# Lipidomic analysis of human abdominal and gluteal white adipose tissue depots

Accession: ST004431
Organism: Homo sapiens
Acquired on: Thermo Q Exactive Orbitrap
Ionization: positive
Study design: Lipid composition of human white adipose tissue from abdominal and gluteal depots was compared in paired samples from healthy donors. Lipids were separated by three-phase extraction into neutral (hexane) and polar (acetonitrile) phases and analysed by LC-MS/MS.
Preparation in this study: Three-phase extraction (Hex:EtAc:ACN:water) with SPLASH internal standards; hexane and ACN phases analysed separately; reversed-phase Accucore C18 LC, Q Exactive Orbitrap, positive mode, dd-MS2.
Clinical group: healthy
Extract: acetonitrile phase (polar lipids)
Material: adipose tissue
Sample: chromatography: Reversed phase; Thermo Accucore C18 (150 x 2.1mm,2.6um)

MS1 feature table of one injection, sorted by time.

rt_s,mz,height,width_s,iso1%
1899,420.9688,1.1e5,274,-
1899,263.1646,7.0e4,120,-
1899,537.3958,6.3e4,21,-
1899,726.6251,5.7e4,13,-
1899,326.3422,5.3e4,29,-
1902,546.8323,4.0e5,409,-
1902,905.7614,7.5e4,383,-
1902,552.5073,5.5e4,45,-
1904,740.7659,9.8e4,316,-
1904,655.5717,6.8e4,45,-
1904,668.8760,6.0e4,35,-
1907,659.2883,1.8e5,321,-
1907,956.7547,8.8e4,104,-
1907,281.2116,6.3e4,66,-
1907,295.2125,6.2e4,106,-
1907,430.2660,5.5e4,27,-
1907,638.5729,5.0e4,21,-
1910,478.8447,4.2e5,531,-
1910,354.8949,3.9e5,247,-
1910,614.8196,3.2e5,319,-
1910,419.2477,2.7e5,718,-
1910,469.3300,2.4e5,809,-
1910,752.7916,1.6e5,236,-
1910,299.1473,8.2e4,364,-
1910,544.8920,6.2e4,35,-
1910,837.7365,5.8e4,40,-
1910,699.5972,5.6e4,27,-
1910,329.1595,5.2e4,24,-
1912,888.7666,1.2e5,231,-
1912,283.2268,7.7e4,1097,-
1912,701.2552,7.2e4,77,-
1915,682.8071,2.9e5,271,-
1915,284.9938,1.5e5,433,-
1915,267.1724,1.5e5,1192,-
1915,337.2353,1.1e5,627,-
1915,532.9001,6.7e4,61,-
1915,395.2778,5.9e4,24,-
1915,550.4171,5.3e4,19,-
1918,954.7567,1.1e5,207,-
1918,478.1792,8.1e4,654,-
